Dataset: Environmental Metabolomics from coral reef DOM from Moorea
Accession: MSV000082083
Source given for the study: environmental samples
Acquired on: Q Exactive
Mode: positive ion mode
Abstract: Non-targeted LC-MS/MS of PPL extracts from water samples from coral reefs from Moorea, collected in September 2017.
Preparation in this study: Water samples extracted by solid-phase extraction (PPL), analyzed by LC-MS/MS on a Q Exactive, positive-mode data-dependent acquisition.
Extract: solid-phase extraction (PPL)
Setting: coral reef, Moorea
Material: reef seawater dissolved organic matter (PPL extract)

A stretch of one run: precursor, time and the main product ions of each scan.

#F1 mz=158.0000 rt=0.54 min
-----
78.9972 : 77
97.0077 : 419
106.9920 : 402
111.9683 : 67
125.0025 : 999
-----

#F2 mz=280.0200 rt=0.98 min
-----
127.0325 : 999
128.0404 : 80
201.0567 : 190
248.1129 : 47
-----

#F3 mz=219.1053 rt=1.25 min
-----
79.0545 : 50
81.0701 : 40
83.0493 : 113
85.0649 : 293
97.0649 : 480
101.0232 : 54
101.0598 : 224
111.0804 : 43
115.0391 : 149
115.0754 : 999
125.0598 : 325
129.0547 : 112
135.0474 : 74
139.0751 : 74
157.0861 : 574
219.1027 : 582
-----

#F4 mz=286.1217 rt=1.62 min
-----
86.0963 : 41
123.0917 : 137
152.1182 : 67
154.0563 : 60
156.0718 : 68
157.0794 : 57
169.0795 : 886
198.1058 : 51
200.1217 : 154
213.0695 : 233
226.1427 : 38
240.1186 : 52
242.1327 : 194
244.1115 : 464
268.1126 : 51
286.1203 : 999
-----

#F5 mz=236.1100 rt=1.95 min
-----
159.0655 : 999
218.1182 : 89
-----

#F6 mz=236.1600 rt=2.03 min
-----
159.0654 : 999
218.1182 : 92
218.1539 : 41
-----

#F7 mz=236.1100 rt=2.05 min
-----
117.0548 : 42
159.0654 : 999
218.1183 : 84
218.1536 : 42
-----

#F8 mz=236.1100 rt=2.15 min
-----
86.0601 : 42
159.0654 : 999
200.1076 : 56
218.1183 : 156
218.1523 : 46
-----

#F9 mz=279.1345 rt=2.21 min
-----
83.0493 : 122
87.0442 : 454
89.0598 : 117
95.0492 : 42
99.0441 : 241
101.0599 : 45
111.0441 : 236
113.0598 : 43
116.0707 : 499
120.0810 : 83
125.0599 : 45
129.0546 : 86
131.0704 : 80
132.0656 : 95
136.0758 : 478
149.0235 : 48
155.0704 : 189
173.0815 : 70
217.1072 : 55
261.1235 : 152
262.1065 : 54
279.1360 : 999
-----

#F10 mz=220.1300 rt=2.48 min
-----
84.0808 : 5
86.0964 : 7
120.0808 : 8
138.0550 : 7
148.0247 : 12
148.0755 : 6
160.0759 : 8
160.1112 : 9
174.0914 : 12
174.1275 : 14
176.1067 : 6
192.1018 : 6
202.0852 : 13
202.1220 : 14
220.1333 : 999
-----

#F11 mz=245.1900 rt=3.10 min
-----
86.0965 : 999
-----

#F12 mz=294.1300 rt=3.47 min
-----
86.0965 : 66
230.1177 : 202
248.1272 : 113
258.1114 : 69
262.1071 : 44
276.1224 : 999
276.1955 : 41
294.1334 : 708
-----

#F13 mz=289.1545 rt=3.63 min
-----
116.0707 : 193
229.1340 : 105
257.1286 : 999
-----

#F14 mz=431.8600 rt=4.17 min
-----
291.8728 : 168
293.8707 : 370
372.7897 : 941
431.8632 : 999
-----

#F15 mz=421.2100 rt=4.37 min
-----
84.0809 : 681
86.0967 : 872
95.0494 : 329
107.0856 : 343
109.0648 : 343
120.0808 : 716
129.1022 : 537
135.0807 : 328
137.0239 : 515
173.0966 : 322
241.1231 : 348
269.1177 : 367
297.1127 : 478
311.1280 : 488
339.1231 : 381
343.1182 : 464
357.1328 : 588
375.1444 : 546
389.1328 : 341
389.1720 : 378
403.1371 : 999
403.1943 : 612
-----

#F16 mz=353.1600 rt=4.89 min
-----
145.1014 : 287
161.0961 : 290
173.0957 : 296
187.1115 : 286
189.0908 : 305
215.1068 : 317
229.1229 : 388
243.1377 : 368
257.1175 : 308
271.1330 : 444
275.1338 : 409
289.1087 : 296
289.1435 : 657
293.1488 : 575
299.1277 : 292
307.1259 : 599
317.1386 : 591
321.1434 : 323
335.1125 : 307
335.1508 : 779
336.1469 : 352
353.1652 : 999
-----

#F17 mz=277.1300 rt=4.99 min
-----
128.0618 : 74
202.9834 : 46
230.9783 : 999
258.9729 : 372
-----

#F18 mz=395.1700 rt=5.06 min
-----
173.0960 : 428
185.0961 : 350
215.1077 : 386
225.1276 : 379
239.1068 : 372
243.1019 : 360
243.1388 : 428
257.1173 : 420
271.1331 : 482
285.1126 : 486
285.1431 : 423
299.1284 : 407
313.1432 : 769
317.1399 : 541
331.1186 : 406
331.1551 : 696
341.1385 : 372
359.1494 : 694
363.1542 : 464
377.1629 : 853
378.1579 : 370
395.1714 : 999
-----

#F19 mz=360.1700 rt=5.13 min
-----
105.0336 : 149
149.0599 : 999
211.0967 : 216
-----

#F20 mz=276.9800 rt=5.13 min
-----
128.0623 : 57
230.9789 : 982
258.9734 : 368
276.9840 : 999
-----

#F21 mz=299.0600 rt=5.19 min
-----
88.0217 : 299
133.1013 : 40
135.0804 : 63
185.1109 : 999
218.0909 : 199
219.0988 : 143
235.0941 : 63
282.1361 : 48
-----

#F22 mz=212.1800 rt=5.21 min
-----
152.1435 : 349
170.1541 : 999
-----

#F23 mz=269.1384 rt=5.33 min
-----
97.0650 : 230
105.0701 : 180
107.0857 : 339
109.0650 : 192
121.1012 : 225
125.0964 : 190
126.1028 : 332
145.1018 : 220
149.0599 : 189
149.0964 : 258
163.0756 : 181
163.1120 : 201
167.0706 : 362
167.1070 : 377
177.0914 : 213
191.1069 : 420
205.1228 : 429
209.1172 : 899
223.1330 : 470
233.1173 : 312
251.1279 : 999
269.1368 : 854
-----

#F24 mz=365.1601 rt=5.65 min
-----
99.0442 : 286
109.0650 : 210
157.1015 : 212
171.1168 : 223
199.1118 : 235
213.1274 : 198
227.1071 : 223
241.1223 : 356
255.1377 : 255
259.1333 : 217
269.1174 : 209
273.1485 : 200
283.1327 : 307
287.1288 : 254
301.1437 : 465
311.1271 : 203
319.1545 : 354
329.1384 : 307
329.1751 : 208
347.1500 : 553
347.1859 : 219
365.1570 : 999
-----

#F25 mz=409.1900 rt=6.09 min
-----
81.0700 : 371
99.0441 : 916
107.0856 : 445
109.0651 : 370
135.0802 : 363
157.1011 : 367
161.0959 : 360
173.0959 : 355
225.1278 : 348
267.1931 : 782
285.1485 : 523
299.1273 : 397
299.1646 : 362
313.1433 : 503
327.1590 : 498
331.1535 : 494
345.1698 : 647
373.1658 : 551
377.2879 : 999
391.1754 : 724
391.2217 : 476
409.1879 : 823
-----

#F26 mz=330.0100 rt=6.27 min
-----
146.0601 : 633
184.9597 : 999
330.0125 : 99
-----

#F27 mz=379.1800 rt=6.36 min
-----
107.0853 : 52
159.1169 : 47
171.1169 : 46
173.0965 : 47
213.1276 : 49
241.0979 : 404
241.1220 : 57
255.1131 : 818
255.1379 : 76
269.1526 : 46
273.1479 : 52
283.1073 : 999
283.1316 : 51
287.1639 : 44
297.1480 : 67
301.1430 : 74
315.1320 : 507
319.1543 : 49
333.1693 : 65
343.1535 : 71
347.1552 : 65
361.1646 : 118
-----

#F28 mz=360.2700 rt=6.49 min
-----
85.0285 : 342
105.0335 : 67
149.0598 : 999
283.1901 : 61
360.2738 : 254
-----

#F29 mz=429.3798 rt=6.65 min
-----
81.0701 : 103
89.0597 : 129
91.0544 : 76
93.0701 : 92
95.0856 : 82
105.0698 : 89
107.0858 : 111
109.0648 : 73
117.0547 : 184
119.0857 : 78
123.0804 : 99
133.0857 : 89
133.1012 : 101
135.0805 : 87
154.1588 : 141
157.1011 : 94
163.0752 : 78
199.1119 : 74
342.3002 : 152
376.1840 : 85
394.1542 : 93
429.3799 : 999
-----

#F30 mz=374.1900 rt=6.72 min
-----
85.0285 : 999
97.1012 : 42
177.1639 : 84
187.0965 : 45
195.1744 : 91
297.2057 : 196
-----

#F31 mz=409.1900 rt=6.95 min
-----
81.0701 : 605
93.0699 : 565
95.0856 : 790
105.0700 : 510
107.0855 : 916
109.0651 : 500
109.1014 : 643
119.0858 : 529
121.1012 : 511
133.1013 : 597
135.0805 : 500
145.1011 : 528
271.1332 : 570
285.1486 : 694
313.1432 : 791
327.1597 : 523
331.1524 : 999
345.1719 : 707
373.1621 : 705
377.1587 : 506
391.1729 : 819
392.1726 : 508
-----

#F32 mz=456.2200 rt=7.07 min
-----
89.0598 : 538
99.0441 : 485
107.0854 : 441
117.0546 : 460
117.0909 : 424
121.1012 : 353
131.0703 : 651
135.0804 : 363
183.1383 : 360
301.1430 : 394
325.1436 : 354
343.1538 : 623
357.1690 : 447
361.1643 : 727
375.1808 : 424
389.1602 : 490
393.1946 : 428
403.1707 : 822
407.1711 : 630
421.1839 : 999
439.1990 : 483
447.3478 : 375
-----

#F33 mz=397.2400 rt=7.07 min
-----
93.0699 : 554
95.0493 : 422
105.0698 : 447
107.0857 : 513
119.0855 : 632
121.1013 : 480
123.0805 : 464
131.0856 : 482
133.1014 : 552
135.0806 : 546
145.1013 : 492
157.1013 : 469
171.1171 : 432
173.0960 : 549
273.1484 : 482
281.2224 : 999
301.1428 : 492
319.1548 : 543
333.1691 : 566
354.2411 : 642
362.1675 : 482
380.1770 : 435
-----

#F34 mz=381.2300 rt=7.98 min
-----
79.0546 : 566
81.0700 : 999
91.0543 : 513
93.0700 : 980
95.0854 : 818
105.0699 : 697
107.0489 : 517
107.0856 : 877
119.0857 : 810
121.0646 : 626
121.1013 : 741
123.0804 : 542
133.1011 : 889
135.0805 : 512
145.1011 : 607
157.1013 : 614
159.1169 : 613
161.0961 : 685
171.1170 : 520
173.0966 : 614
175.1120 : 553
177.1275 : 543
-----

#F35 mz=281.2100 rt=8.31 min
-----
81.0699 : 52
83.0856 : 39
91.0543 : 42
93.0699 : 61
95.0492 : 41
95.0856 : 64
99.0804 : 127
105.0699 : 40
107.0855 : 44
113.0960 : 41
119.0856 : 59
126.1027 : 47
133.1012 : 88
137.0960 : 63
144.0809 : 44
145.0843 : 77
147.1169 : 54
151.1118 : 459
165.1275 : 52
199.1266 : 39
249.1851 : 240
281.2094 : 999
-----

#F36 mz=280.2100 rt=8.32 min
-----
130.0652 : 18
131.0687 : 17
144.0809 : 329
145.0843 : 403
263.1261 : 20
280.2058 : 999
-----

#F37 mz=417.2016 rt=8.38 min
-----
93.0698 : 26
107.0855 : 25
123.0806 : 21
239.1255 : 118
363.2144 : 83
381.2252 : 530
417.2004 : 999
-----

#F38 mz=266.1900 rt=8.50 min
-----
100.1121 : 120
225.1964 : 653
266.1905 : 999
-----

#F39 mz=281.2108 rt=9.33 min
-----
79.0544 : 76
81.0700 : 131
85.1013 : 148
93.0698 : 103
95.0855 : 132
99.0804 : 113
105.0699 : 68
107.0856 : 99
111.0805 : 149
113.0961 : 172
119.0856 : 121
121.1011 : 85
133.1012 : 146
137.0961 : 106
143.0703 : 144
147.1168 : 90
151.1118 : 353
165.1275 : 209
203.1793 : 86
231.1742 : 75
249.1848 : 298
281.2092 : 999
-----

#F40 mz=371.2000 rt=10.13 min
-----
277.2160 : 49
282.2790 : 130
295.2265 : 73
335.2192 : 999
353.3031 : 97
371.1967 : 657
-----

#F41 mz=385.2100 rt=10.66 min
-----
141.1273 : 43
277.2159 : 61
295.2263 : 97
349.2351 : 999
385.2119 : 466
-----

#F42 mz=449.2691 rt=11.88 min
-----
76.0218 : 241
83.0856 : 75
88.0218 : 355
119.9936 : 109
200.1467 : 999
220.1188 : 86
232.1189 : 82
312.2716 : 275
344.2441 : 347
404.2111 : 97
-----

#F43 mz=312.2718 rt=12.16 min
-----
76.0218 : 268
83.0856 : 47
88.0217 : 373
90.9766 : 21
125.1324 : 25
144.0840 : 20
188.1467 : 30
200.1468 : 421
312.2684 : 999
-----

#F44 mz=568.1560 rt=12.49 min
-----
91.0576 : 161
149.0452 : 86
163.0607 : 200
167.0561 : 184
181.0713 : 497
237.0801 : 90
297.0459 : 201
299.0612 : 231
344.9768 : 514
415.0370 : 426
431.0293 : 73
519.1028 : 999
-----

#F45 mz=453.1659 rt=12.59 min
-----
366.3158 : 331
385.1784 : 999
-----

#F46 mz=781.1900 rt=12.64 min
-----
91.0574 : 212
93.0543 : 49
167.0555 : 53
169.0520 : 41
223.0647 : 31
285.0072 : 46
286.0089 : 38
287.0063 : 65
288.0069 : 42
299.0594 : 53
300.0609 : 62
301.0589 : 102
302.0594 : 58
355.0697 : 37
356.0703 : 43
357.0687 : 94
358.0679 : 102
359.0677 : 47
360.0307 : 33
361.0266 : 81
362.0267 : 63
781.1879 : 999
-----

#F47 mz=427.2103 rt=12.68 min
-----
142.9386 : 161
147.8421 : 8
229.0097 : 8
347.2526 : 9
386.1814 : 183
427.2103 : 999
-----

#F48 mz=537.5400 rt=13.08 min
-----
81.0699 : 43
90.9768 : 115
94.0652 : 131
95.0855 : 45
250.2559 : 62
262.2529 : 999
263.2562 : 968
280.2633 : 142
281.2661 : 93
281.2953 : 133
282.2791 : 665
299.3057 : 130
457.3497 : 88
519.4946 : 46
-----

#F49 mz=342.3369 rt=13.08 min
-----
90.9766 : 106
118.0863 : 999
170.9579 : 118
191.8814 : 171
207.8763 : 130
209.8921 : 173
219.8767 : 56
225.8868 : 111
235.8704 : 477
236.8765 : 50
267.8969 : 134
277.8815 : 99
295.8916 : 767
296.8924 : 94
318.9081 : 97
319.8734 : 132
342.3391 : 910
-----

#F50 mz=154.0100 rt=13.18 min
-----
84.9598 : 576
89.0020 : 260
89.9508 : 180
89.9627 : 107
90.0008 : 564
90.0198 : 151
98.0074 : 116
99.0063 : 252
101.0114 : 545
102.9703 : 156
112.0393 : 67
112.9667 : 999
112.9787 : 125
113.0167 : 167
113.9637 : 158
117.9599 : 134
119.9571 : 129
130.9774 : 519
130.9889 : 229
131.9745 : 62
137.9675 : 106
148.9772 : 133
-----

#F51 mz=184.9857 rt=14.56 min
-----
84.9599 : 999
102.9703 : 252
107.0856 : 62
114.9564 : 171
115.9643 : 106
116.9720 : 168
117.9795 : 53
120.9809 : 129
125.9863 : 79
132.9669 : 130
133.9745 : 47
143.9970 : 258
161.9698 : 83
162.0074 : 152
-----
